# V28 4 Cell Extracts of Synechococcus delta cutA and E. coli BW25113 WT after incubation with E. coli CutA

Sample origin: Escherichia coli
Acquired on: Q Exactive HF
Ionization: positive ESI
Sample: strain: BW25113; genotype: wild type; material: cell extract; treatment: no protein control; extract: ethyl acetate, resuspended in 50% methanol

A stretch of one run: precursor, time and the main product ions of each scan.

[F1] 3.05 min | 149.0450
{"ms2": [[73.0471,48],[75.0267,26],[91.0579,100],[93.0368,43],[115.9699,20],[121.0283,38],[149.0449,46]]}

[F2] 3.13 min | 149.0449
{"ms2": [[65.0391,16],[73.0474,42],[75.0266,20],[91.0579,100],[93.0369,39],[95.1311,10],[121.0285,31],[138.9865,15],[149.0446,52]]}

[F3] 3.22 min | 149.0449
{"ms2": [[73.0471,45],[75.0265,32],[85.0449,12],[91.0578,100],[93.0369,59],[115.9699,14],[121.0283,44],[149.0451,60]]}

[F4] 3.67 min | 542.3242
{"ms2": [[57.0705,2],[58.0659,36],[77.9691,2],[83.0496,4],[87.1225,2],[98.0968,100],[138.1277,5],[175.0154,8],[227.0458,4],[230.8318,2],[275.0669,3],[331.1302,31],[373.1420,3],[387.1927,14],[429.2045,6],[496.8021,2],[542.3215,6]]}

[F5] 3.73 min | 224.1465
{"ms2": [[62.9902,10],[77.0057,22],[81.0005,8],[95.0163,34],[97.0470,13],[115.0573,8],[133.0679,100],[151.0780,12],[155.9738,13],[177.9560,11],[201.1296,25]]}

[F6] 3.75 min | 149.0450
{"ms2": [[53.0572,13],[65.0392,25],[73.0474,37],[75.0268,38],[91.0580,90],[93.0369,56],[115.9694,13],[121.0285,100],[121.0374,16],[149.0447,41]]}

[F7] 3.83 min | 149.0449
{"ms2": [[62.0062,14],[65.0392,31],[73.0475,39],[75.0270,28],[91.0579,100],[93.0374,35],[121.0287,79],[121.0377,16],[149.0449,73]]}

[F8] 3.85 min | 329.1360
{"ms2": [[67.0547,7],[71.0499,5],[81.0702,5],[83.0495,7],[95.0856,12],[221.8465,11],[263.0052,5],[281.1388,5],[303.3405,6],[312.1974,6],[329.1360,100]]}

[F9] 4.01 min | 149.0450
{"ms2": [[65.0142,11],[73.0472,39],[75.0266,14],[91.0578,100],[91.8921,12],[93.0368,38],[105.1158,11],[121.0283,41],[121.0382,12],[149.0451,50]]}

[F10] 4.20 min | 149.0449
{"ms2": [[73.0474,54],[75.0266,38],[91.0579,100],[93.0371,61],[121.0287,61],[149.0448,65]]}

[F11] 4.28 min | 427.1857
{"ms2": [[59.9948,5],[87.9062,5],[159.0631,26],[189.8957,5],[221.0184,25],[303.3369,6],[309.1224,20],[371.1216,21],[398.3646,5],[427.1856,100]]}

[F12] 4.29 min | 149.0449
{"ms2": [[63.0755,11],[65.0390,25],[73.0472,45],[75.0266,28],[91.0581,100],[93.0368,40],[121.0286,67],[149.0449,66]]}

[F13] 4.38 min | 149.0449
{"ms2": [[65.0394,17],[73.0474,61],[75.0265,27],[91.0580,100],[93.0370,65],[93.0702,20],[121.0287,45],[149.0449,89]]}

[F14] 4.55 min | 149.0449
{"ms2": [[73.0473,50],[73.0645,13],[75.0268,27],[91.0579,100],[93.0369,53],[121.0285,49],[121.0383,15],[149.0449,52]]}

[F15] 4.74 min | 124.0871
{"ms2": [[118.9633,6],[124.0869,100]]}

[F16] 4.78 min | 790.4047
{"ms2": [[57.0706,4],[71.0497,4],[83.0497,10],[101.0600,4],[175.0154,31],[227.0468,2],[231.0779,8],[275.0675,11],[331.1301,100],[387.1927,56]]}

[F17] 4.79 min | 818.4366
{"ms2": [[57.0705,4],[71.0498,5],[83.0497,9],[101.0600,4],[175.0155,31],[227.0473,2],[231.0779,7],[275.0677,10],[303.3355,2],[331.1302,100],[331.1767,2],[387.1927,67],[432.2488,2]]}

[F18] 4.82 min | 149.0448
{"ms2": [[73.0474,38],[75.0268,28],[91.0577,100],[93.0368,42],[121.0283,48],[121.0391,19],[149.0446,51]]}

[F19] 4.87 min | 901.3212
{"ms2": [[71.0497,3],[82.9896,3],[83.0497,25],[101.0599,3],[117.0102,19],[135.0208,6],[147.0204,8],[165.0310,37],[175.0155,35],[181.0258,2],[227.0464,4],[231.0778,10],[275.0677,16],[313.1194,8],[321.0282,10],[331.1301,73],[339.0392,14],[377.0911,34],[387.1918,11],[395.1016,100],[433.1536,10],[451.1643,23]]}

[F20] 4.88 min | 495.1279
{"ms2": [[55.0129,4],[70.9626,3],[112.0175,3],[124.1579,4],[124.9372,12],[126.9523,6],[280.2354,4],[324.3694,3],[331.1039,13],[401.1445,7],[423.1972,3],[431.1537,9],[495.1285,100]]}

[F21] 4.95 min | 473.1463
{"ms2": [[55.0456,1],[59.0610,1],[205.0236,8],[266.9787,4],[303.1669,1],[309.1176,1],[409.1747,29],[417.0834,15],[473.1463,100]]}

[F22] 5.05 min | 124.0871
{"ms2": [[83.0610,8],[124.0870,100]]}

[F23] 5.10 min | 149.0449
{"ms2": [[73.0472,59],[75.0265,25],[91.0579,100],[93.0367,67],[93.0701,16],[121.0282,45],[149.0444,61]]}

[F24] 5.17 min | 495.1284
{"ms2": [[55.0132,4],[67.9086,4],[115.0166,3],[124.9375,10],[126.9533,6],[222.7501,7],[331.1053,10],[401.1450,8],[475.7059,3],[495.1282,100]]}

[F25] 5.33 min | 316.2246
{"ms2": [[146.0676,6],[187.1116,36],[188.1150,70],[199.1113,6],[200.1149,5],[214.1310,5],[219.0525,18],[227.1782,4],[228.1449,7],[270.1916,7],[303.3325,5],[316.2276,100]]}

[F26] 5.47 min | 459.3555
{"ms2": [[57.0701,7],[69.8817,4],[74.0969,7],[107.0853,4],[174.1486,11],[222.9160,10],[326.3136,8],[342.1352,5],[367.6735,5],[374.4426,5],[459.3563,100]]}

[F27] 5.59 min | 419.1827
{"ms2": [[57.0706,12],[71.0862,19],[85.1017,10],[149.0235,17],[219.0713,9],[251.0456,8],[285.1087,3],[307.1093,6],[363.1715,2],[419.1824,100]]}

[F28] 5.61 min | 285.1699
{"ms2": [[137.0086,1],[153.0034,9],[155.0190,21],[171.0139,100],[194.0303,2],[219.0873,2],[221.1022,6],[237.0972,17]]}

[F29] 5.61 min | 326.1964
{"ms2": [[91.9486,3],[153.0037,9],[155.0193,20],[171.0140,100],[219.0872,3],[221.1020,12],[237.0972,43],[303.1808,27]]}

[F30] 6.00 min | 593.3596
{"ms2": [[57.0706,17],[83.0498,5],[91.0577,1],[116.8482,1],[219.0930,4],[251.0162,2],[251.0248,1],[251.0466,74],[251.0766,2],[303.3423,1],[307.1092,75],[363.1313,2],[363.1714,100],[419.1671,1],[419.2334,25],[475.2939,3],[513.9869,1]]}

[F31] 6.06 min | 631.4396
{"ms2": [[50.5584,6],[52.5892,6],[55.5214,7],[72.7460,7],[73.6879,8],[76.5012,5],[80.1302,5],[84.5698,6],[92.1686,6],[147.3161,6],[221.4315,11],[221.4531,13],[223.5601,7],[309.2785,55],[631.4371,100]]}

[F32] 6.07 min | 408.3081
{"ms2": [[81.0190,100],[94.0268,36],[95.0348,4],[108.0424,9],[113.0088,2],[122.0579,6],[123.0649,2],[136.0732,7],[137.0817,2],[150.0889,12],[164.1047,10],[178.1202,11],[192.1360,7],[206.1155,2],[206.1512,8],[219.1663,3],[221.1749,5],[236.1630,3],[248.1629,3],[250.1776,37],[250.2078,1],[266.1726,4]]}

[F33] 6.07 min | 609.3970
{"ms2": [[63.9364,3],[64.0255,3],[67.0546,3],[283.2618,4],[303.3123,5],[303.3450,4],[309.2789,17],[310.2823,27],[374.7978,3],[609.3974,100]]}

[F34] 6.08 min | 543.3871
{"ms2": [[74.0969,11],[83.9864,6],[145.1569,6],[197.2436,6],[303.3143,12],[461.0334,6],[543.3857,100]]}

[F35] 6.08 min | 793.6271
{"ms2": [[74.0969,7],[81.0190,100],[94.0266,44],[108.0422,11],[122.0575,8],[136.0730,10],[150.0889,15],[164.1044,15],[178.1200,14],[192.1358,15],[206.1516,10],[221.1752,34],[236.1628,13],[248.1604,6],[250.1774,64],[266.1716,12],[303.3116,8],[363.6805,5],[698.2415,6]]}

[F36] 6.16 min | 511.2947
{"ms2": [[260.8262,5],[275.1172,13],[301.8220,5],[481.2824,23],[511.2933,100]]}

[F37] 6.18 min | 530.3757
{"ms2": [[57.0706,10],[74.0970,100],[289.0989,3],[345.1613,12],[401.2234,30],[457.2861,6]]}

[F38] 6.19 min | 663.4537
{"ms2": [[55.0284,3],[57.0705,26],[195.7999,2],[251.0471,3],[257.8649,3],[327.0780,45],[383.1404,59],[439.2031,66],[495.1820,3],[495.2660,100],[495.3507,6],[551.3271,40],[607.3856,7]]}

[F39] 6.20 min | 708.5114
{"ms2": [[53.0322,4],[55.0283,5],[57.0706,20],[81.8857,4],[97.8711,4],[130.8591,4],[169.0078,4],[220.2453,17],[220.2672,4],[247.9092,4],[303.3288,5],[327.0771,19],[383.1405,45],[439.2031,69],[495.1913,8],[495.2658,100],[551.3279,48],[607.3925,32],[663.4489,9],[671.9138,4]]}

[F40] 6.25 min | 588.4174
{"ms2": [[57.0706,11],[74.0970,100],[197.0372,1],[291.0792,4],[347.1399,7],[403.2029,12],[459.2664,5],[515.3292,3]]}

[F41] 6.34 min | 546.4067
{"ms2": [[57.0706,11],[74.0970,100],[249.0668,3],[305.1301,8],[361.1923,17],[417.2549,8],[473.3179,3]]}

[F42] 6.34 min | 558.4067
{"ms2": [[57.0707,12],[74.0970,100],[76.0921,3],[285.0594,2],[317.1297,5],[373.1917,10],[429.2543,19],[430.2298,3],[485.3163,5]]}

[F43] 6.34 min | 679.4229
{"ms2": [[57.0705,13],[74.0970,100],[89.8756,2],[132.0445,49],[218.0592,13],[218.0856,7],[236.1422,6],[303.3196,5],[382.0837,6],[438.1476,13],[494.2059,20],[550.2715,14],[606.3319,8]]}

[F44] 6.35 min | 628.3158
{"ms2": [[154.0269,3],[218.1372,12],[218.1627,7],[241.0529,3],[303.3300,5],[371.2781,3],[441.2184,18],[497.2780,100],[628.3134,5]]}

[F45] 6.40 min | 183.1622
{"ms2": [[57.0706,10],[72.9380,11],[74.0971,100],[113.9638,30],[116.0701,7],[131.9745,20],[155.9758,8],[159.9692,10]]}

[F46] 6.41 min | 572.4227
{"ms2": [[57.0706,12],[74.0970,100],[275.0839,2],[303.3317,1],[331.1448,8],[387.2077,17],[443.2705,31],[499.3340,8],[499.4137,1]]}

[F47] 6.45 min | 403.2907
{"ms2": [[74.0970,100],[76.9416,5],[181.2311,5],[183.1614,6],[206.8819,5]]}

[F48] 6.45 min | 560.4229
{"ms2": [[57.0705,11],[64.0749,5],[74.0971,100],[134.9891,5],[201.7891,5],[244.3044,5],[263.0847,5],[268.3000,5],[319.1461,10],[375.2083,28],[398.2211,5],[431.2700,16],[487.3338,9]]}

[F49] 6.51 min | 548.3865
{"ms2": [[57.0706,12],[74.0970,100],[303.3126,9],[468.4424,6]]}

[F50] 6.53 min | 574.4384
{"ms2": [[57.0704,12],[74.0971,100],[143.9207,6],[333.1613,16],[389.2252,37],[445.2860,14]]}

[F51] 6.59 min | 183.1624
{"ms2": [[57.0705,7],[72.9380,6],[74.0970,100],[113.9642,30],[131.9748,13],[151.9184,6],[155.9755,7],[159.9688,7]]}

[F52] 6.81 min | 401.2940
{"ms2": [[67.0978,5],[74.0970,100],[183.1632,12],[222.9590,5],[303.3281,8],[369.0073,5]]}

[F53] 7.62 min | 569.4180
{"ms2": [[57.0705,10],[74.0970,100],[128.0828,5],[219.9564,23],[303.3129,7],[443.1500,5],[520.9940,7]]}

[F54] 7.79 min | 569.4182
{"ms2": [[57.0706,5],[74.0970,100],[162.2075,5],[219.0133,12],[219.0395,14],[303.3134,7],[511.2503,6]]}

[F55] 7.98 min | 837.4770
{"ms2": [[228.9765,7],[234.7321,5],[270.9856,22],[288.9968,9],[299.1978,8],[303.3340,11],[329.0275,37],[459.4016,6],[581.2367,47],[583.2521,52],[837.4764,100]]}

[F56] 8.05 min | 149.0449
{"ms2": [[73.0474,44],[75.0267,29],[91.0576,100],[93.0370,46],[121.0284,56],[149.0446,43]]}

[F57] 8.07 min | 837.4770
{"ms2": [[62.9822,2],[93.0502,4],[104.9929,1],[125.9357,1],[131.0080,1],[168.9544,2],[182.9702,2],[198.9639,6],[210.9662,2],[228.9756,3],[270.9858,26],[271.0186,2],[286.9805,4],[288.9962,6],[299.1961,8],[301.2122,5],[329.0278,36],[479.2940,1],[481.3119,2],[581.2361,38],[583.2521,64],[837.4766,100]]}

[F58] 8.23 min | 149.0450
{"ms2": [[73.0474,38],[75.0267,22],[91.0578,100],[93.0370,37],[121.0285,44],[149.0449,44]]}

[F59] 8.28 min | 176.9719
{"ms2": [[56.9653,27],[58.0660,5],[59.0496,25],[59.0526,5],[84.9600,7],[108.9278,5],[119.0015,6],[128.9507,7],[131.0011,23],[131.0847,7],[135.9270,5],[149.0120,100],[153.9369,14],[154.0287,43],[159.1165,11],[167.0227,36],[172.0269,6]]}

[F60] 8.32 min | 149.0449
{"ms2": [[73.0473,57],[75.0267,32],[91.0576,100],[93.0368,50],[121.0284,52],[138.9845,22],[149.0451,80]]}
